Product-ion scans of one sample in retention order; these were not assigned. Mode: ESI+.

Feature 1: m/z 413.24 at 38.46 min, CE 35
143.04 (3)
189.08 (8)
195.10 (6)
243.11 (6)
248.19 (12)
266.19 (25)
282.10 (4)
284.10 (5)
296.24 (3)
299.09 (3)
300.19 (15)
314.21 (12)
327.34 (3)
341.30 (4)
342.19 (5)
367.12 (23)
368.22 (10)
369.06 (12)
370.10 (7)
377.14 (5)
385.16 (100)
394.56 (23)
395.20 (65)
396.15 (14)
404.21 (5)

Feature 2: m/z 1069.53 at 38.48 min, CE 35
669.37 (35)
780.27 (3)
798.41 (6)
940.48 (10)
954.58 (5)
980.59 (9)
997.59 (17)
998.55 (12)
1007.68 (3)
1011.84 (3)
1023.69 (7)
1025.45 (72)
1041.63 (100)
1050.87 (14)
1051.64 (51)
1052.60 (14)

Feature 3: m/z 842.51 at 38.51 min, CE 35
286.10 (4)
288.18 (3)
311.12 (4)
314.25 (4)
339.08 (6)
341.15 (4)
352.20 (4)
357.04 (14)
370.30 (5)
385.10 (4)
387.32 (100)
410.17 (4)
411.17 (4)
438.13 (14)
452.22 (3)
456.17 (29)
470.18 (5)
484.24 (4)
485.36 (9)
502.31 (9)
510.34 (6)
524.30 (4)
537.26 (4)
551.24 (4)
555.21 (21)
569.26 (11)
584.41 (7)
601.38 (4)
668.38 (5)
700.55 (5)
753.35 (3)
771.53 (4)
800.48 (4)
807.57 (6)
824.32 (42)
825.55 (34)

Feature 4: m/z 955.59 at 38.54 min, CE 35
341.12 (4)
355.07 (7)
357.16 (5)
385.06 (6)
387.30 (100)
409.17 (7)
438.25 (6)
452.04 (11)
453.26 (5)
454.31 (6)
456.21 (10)
470.44 (7)
484.27 (5)
485.27 (7)
502.31 (9)
524.31 (6)
551.22 (17)
555.23 (14)
569.35 (32)
583.19 (8)
584.28 (7)
597.33 (7)
623.43 (5)
650.36 (4)
668.26 (20)
669.36 (12)
670.38 (5)
682.33 (13)
700.59 (6)
771.67 (16)
781.39 (5)
842.59 (6)
920.59 (11)
937.03 (9)
937.70 (38)
938.71 (36)

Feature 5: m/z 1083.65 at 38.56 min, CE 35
387.29 (8)
1065.15 (7)
1065.75 (53)
1066.67 (100)

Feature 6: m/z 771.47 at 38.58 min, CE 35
286.03 (3)
385.11 (15)
387.35 (60)
456.24 (4)
466.19 (3)
484.18 (11)
485.40 (5)
498.16 (5)
502.35 (4)
597.47 (4)
669.44 (100)
670.42 (33)
736.39 (4)
753.46 (16)
754.51 (21)

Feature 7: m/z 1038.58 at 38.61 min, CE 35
328.12 (22)
353.16 (4)
355.08 (4)
356.68 (3)
357.31 (21)
380.98 (6)
399.23 (7)
424.26 (5)
434.15 (4)
442.21 (5)
452.19 (20)
469.67 (5)
470.36 (47)
480.11 (11)
523.31 (6)
524.22 (4)
538.28 (5)
541.42 (17)
551.15 (21)
565.30 (8)
569.31 (100)
583.34 (6)
593.19 (18)
636.42 (4)
637.48 (7)
654.32 (27)
664.38 (29)
681.68 (5)
682.29 (65)
711.54 (28)
779.41 (11)
826.53 (33)
874.31 (4)
892.38 (11)
1019.58 (10)
1020.53 (15)

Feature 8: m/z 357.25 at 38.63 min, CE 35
129.06 (32)
130.01 (36)
147.09 (100)
183.10 (58)
211.05 (67)
229.24 (12)
242.13 (6)
244.11 (5)
258.16 (9)
260.18 (21)
269.08 (5)
270.18 (16)
286.06 (4)
312.28 (3)
313.09 (6)
328.33 (5)
329.21 (11)
338.32 (4)
339.15 (69)
340.06 (4)

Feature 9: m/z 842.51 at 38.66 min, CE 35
285.96 (4)
288.20 (4)
314.20 (4)
339.05 (7)
341.13 (4)
352.26 (4)
357.19 (10)
370.26 (6)
385.15 (4)
387.31 (100)
410.14 (4)
411.21 (4)
438.15 (13)
452.29 (4)
456.26 (30)
470.19 (6)
484.28 (4)
485.35 (10)
502.44 (10)
510.36 (7)
524.29 (4)
527.31 (3)
537.18 (4)
551.32 (4)
555.24 (20)
569.26 (12)
584.42 (8)
601.33 (4)
668.39 (6)
700.57 (5)
753.34 (4)
800.65 (4)
807.57 (6)
823.62 (9)
824.52 (36)
825.50 (38)

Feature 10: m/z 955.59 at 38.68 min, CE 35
327.05 (5)
355.06 (6)
385.31 (5)
387.27 (100)
409.26 (6)
424.13 (5)
438.25 (6)
452.15 (8)
454.30 (5)
456.16 (11)
470.17 (14)
485.32 (9)
498.26 (5)
502.46 (10)
523.49 (5)
524.39 (5)
551.19 (12)
555.23 (11)
569.38 (27)
583.33 (6)
584.53 (8)
597.24 (7)
601.46 (5)
640.33 (5)
668.40 (15)
669.40 (9)
682.39 (10)
771.55 (19)
781.48 (6)
842.72 (5)
913.46 (6)
920.58 (13)
932.93 (5)
936.68 (8)
937.64 (45)
938.68 (36)

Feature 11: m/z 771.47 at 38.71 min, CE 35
285.98 (3)
385.14 (12)
387.26 (49)
466.25 (3)
484.11 (11)
485.29 (4)
498.29 (5)
502.52 (4)
584.40 (4)
597.28 (3)
669.37 (100)
670.39 (34)
736.37 (3)
752.90 (5)
753.65 (12)
754.55 (20)

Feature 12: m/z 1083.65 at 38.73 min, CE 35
387.28 (10)
1048.68 (4)
1065.15 (9)
1065.92 (88)
1066.75 (100)

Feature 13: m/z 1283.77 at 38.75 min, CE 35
387.27 (19)
495.16 (4)
502.42 (4)
523.44 (3)
549.33 (3)
555.06 (3)
566.39 (9)
584.32 (5)
665.31 (11)
683.57 (5)
764.24 (4)
771.55 (5)
782.46 (3)
842.55 (4)
879.49 (3)
897.32 (3)
955.64 (4)
978.58 (3)
1066.77 (5)
1168.67 (4)
1169.67 (10)
1170.64 (4)
1171.70 (4)
1182.86 (3)
1185.96 (13)
1186.56 (5)
1221.73 (4)
1238.18 (3)
1239.74 (100)
1248.39 (4)
1254.71 (19)
1255.71 (9)
1264.47 (4)
1265.64 (27)
1266.75 (13)

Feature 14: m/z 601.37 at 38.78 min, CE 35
175.15 (5)
387.30 (100)
582.56 (5)
583.31 (17)
584.35 (12)
591.57 (9)

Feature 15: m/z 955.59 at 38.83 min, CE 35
352.20 (5)
355.15 (6)
381.20 (4)
385.31 (5)
387.37 (100)
409.23 (7)
424.13 (6)
438.23 (6)
452.21 (11)
454.18 (5)
456.24 (10)
470.13 (12)
484.25 (5)
485.42 (8)
502.43 (11)
524.29 (5)
541.12 (4)
551.19 (11)
555.29 (11)
569.33 (27)
583.19 (8)
584.34 (8)
597.27 (6)
668.35 (16)
669.45 (12)
670.53 (4)
682.33 (9)
700.63 (5)
771.45 (15)
781.46 (6)
842.58 (5)
913.70 (6)
920.61 (11)
936.69 (9)
937.64 (44)
938.63 (31)

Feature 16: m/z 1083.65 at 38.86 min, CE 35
387.34 (9)
1065.13 (9)
1065.90 (82)
1066.75 (100)

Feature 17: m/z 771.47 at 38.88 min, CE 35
385.05 (10)
387.33 (46)
484.12 (9)
485.35 (3)
498.30 (5)
502.45 (4)
584.45 (3)
597.23 (4)
669.33 (100)
670.41 (31)
736.48 (3)
752.63 (4)
753.49 (10)
754.50 (19)

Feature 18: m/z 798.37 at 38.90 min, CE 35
343.18 (3)
651.37 (3)
669.40 (100)
726.42 (3)
753.46 (4)
770.50 (25)
779.50 (4)
780.44 (12)
781.43 (11)

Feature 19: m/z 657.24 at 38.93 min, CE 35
203.83 (11)
274.27 (10)
366.14 (40)
488.36 (9)
500.06 (7)
520.77 (10)
530.35 (16)
534.28 (10)
535.16 (8)
536.05 (20)
537.10 (63)
542.01 (6)
543.12 (7)
548.59 (8)
552.84 (8)
563.01 (32)
563.99 (17)
578.94 (7)
585.16 (7)
601.69 (11)
611.06 (17)
612.25 (24)
613.35 (14)
616.32 (7)
620.45 (12)
621.30 (15)
627.49 (6)
628.63 (11)
634.71 (29)
635.63 (25)
637.39 (6)
638.62 (100)
639.39 (53)
640.25 (28)
642.36 (6)
647.89 (22)

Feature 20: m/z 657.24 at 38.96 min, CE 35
204.01 (13)
366.16 (49)
445.31 (18)
534.96 (33)
535.86 (25)
537.04 (79)
542.99 (16)
558.07 (11)
561.04 (12)
562.65 (31)
563.25 (14)
569.05 (12)
580.20 (12)
584.09 (11)
585.25 (11)
592.85 (11)
594.98 (14)
597.30 (10)
600.17 (11)
611.62 (14)
612.83 (44)
613.95 (25)
619.23 (21)
620.91 (17)
623.20 (12)
627.32 (11)
628.72 (12)
629.72 (18)
634.74 (20)
637.00 (25)
638.58 (80)
639.42 (100)
640.49 (22)
642.44 (21)
647.37 (29)
648.56 (20)

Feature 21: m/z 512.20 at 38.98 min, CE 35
167.92 (41)
186.07 (18)
203.99 (100)
365.99 (79)
468.19 (4)
493.25 (6)
494.16 (9)
495.12 (4)
497.46 (5)

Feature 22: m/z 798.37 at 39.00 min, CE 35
343.17 (4)
669.42 (100)
753.40 (5)
770.41 (26)
779.63 (4)
780.46 (11)
781.40 (11)

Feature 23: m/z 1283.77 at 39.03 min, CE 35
387.24 (25)
495.31 (4)
502.50 (5)
549.41 (3)
566.25 (15)
665.33 (14)
683.43 (8)
737.36 (4)
764.52 (4)
771.53 (8)
782.46 (5)
842.57 (4)
879.30 (4)
897.52 (3)
955.72 (5)
1066.70 (5)
1168.60 (3)
1169.65 (10)
1182.84 (4)
1204.94 (3)
1221.68 (3)
1222.81 (5)
1239.14 (14)
1239.80 (100)
1241.45 (4)
1254.67 (18)
1255.72 (4)
1265.11 (8)
1265.83 (24)
1266.78 (18)

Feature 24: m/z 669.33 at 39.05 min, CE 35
315.19 (3)
326.21 (6)
327.19 (14)
343.20 (33)
394.35 (5)
457.37 (4)
458.35 (7)
466.27 (23)
483.13 (4)
530.32 (5)
547.94 (4)
553.30 (6)
554.47 (19)
567.44 (4)
571.34 (17)
574.96 (4)
597.47 (100)
607.24 (6)
609.29 (4)
610.27 (4)
624.38 (10)
625.40 (5)
626.15 (3)
627.36 (6)
634.29 (9)
635.27 (11)
639.38 (16)
641.38 (21)
650.90 (5)
651.50 (22)
652.33 (44)

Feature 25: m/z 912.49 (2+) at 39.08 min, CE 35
378.10 (4)
447.06 (3)
560.12 (7)
629.21 (7)
647.38 (5)
673.22 (5)
699.35 (11)
724.10 (7)
742.49 (4)
760.30 (8)
780.38 (7)
836.41 (7)
893.48 (4)
894.50 (15)
1028.48 (5)
1029.55 (5)
1046.57 (100)
1047.63 (16)
1125.62 (5)
1159.65 (8)
1246.63 (10)
1333.63 (22)
1334.76 (3)
1446.78 (3)

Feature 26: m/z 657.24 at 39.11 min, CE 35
204.17 (34)
273.57 (3)
274.20 (10)
291.86 (10)
366.13 (100)
537.20 (10)
612.68 (5)
638.52 (11)
639.21 (8)
640.11 (5)

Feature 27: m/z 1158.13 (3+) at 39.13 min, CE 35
479.64 (15)
636.42 (29)
654.65 (19)
691.45 (32)
750.03 (23)
760.64 (32)
792.81 (40)
810.22 (22)
813.04 (14)
839.39 (45)
850.65 (28)
916.60 (18)
935.92 (17)
937.55 (42)
955.18 (22)
991.53 (24)
997.13 (42)
1034.50 (18)
1045.72 (21)
1064.96 (46)
1079.91 (33)
1085.89 (31)
1098.31 (37)
1099.69 (24)
1113.86 (30)
1121.63 (18)
1129.62 (16)
1138.72 (31)
1139.35 (81)
1140.01 (100)
1401.72 (44)
1410.87 (18)
1481.03 (42)
1493.29 (23)
1513.11 (51)
1939.96 (32)

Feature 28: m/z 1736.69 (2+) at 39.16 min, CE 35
657.48 (6)
1105.61 (10)
1152.89 (8)
1165.48 (7)
1254.57 (7)
1284.29 (7)
1304.68 (6)
1327.80 (8)
1335.54 (18)
1369.50 (6)
1370.95 (14)
1371.70 (18)
1413.42 (6)
1416.32 (7)
1420.17 (8)
1443.44 (14)
1444.60 (13)
1445.72 (11)
1470.54 (17)
1517.27 (7)
1518.37 (8)
1530.66 (26)
1553.78 (14)
1579.38 (8)
1590.05 (30)
1590.93 (100)
1603.24 (8)
1612.71 (6)
1615.68 (52)
1655.88 (13)
1698.38 (8)
1700.93 (19)
1717.89 (9)
1718.85 (6)
1761.65 (12)
1964.71 (9)

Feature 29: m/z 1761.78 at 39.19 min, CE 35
783.44 (6)
903.45 (19)
1049.51 (29)
1395.65 (9)
1412.69 (7)
1495.66 (29)
1571.63 (8)
1597.77 (8)
1614.22 (4)
1615.01 (21)
1615.72 (100)
1717.18 (5)
1717.84 (15)
1743.80 (9)

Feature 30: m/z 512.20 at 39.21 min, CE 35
167.97 (38)
186.05 (14)
204.04 (100)
314.01 (4)
366.07 (80)
493.31 (5)
494.22 (15)
495.16 (5)
497.31 (5)

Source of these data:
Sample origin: Homo sapiens
MS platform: Thermo LTQ XL
This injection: fraction: gel slice 6; material: sweat; method: gel loaded with 175ug_Peptide; treatment: exercise on treadmill; chromatography: Reversed phase; Easy-Spray PepMap 50µm x 150µm, 100Å, 2µm
Project: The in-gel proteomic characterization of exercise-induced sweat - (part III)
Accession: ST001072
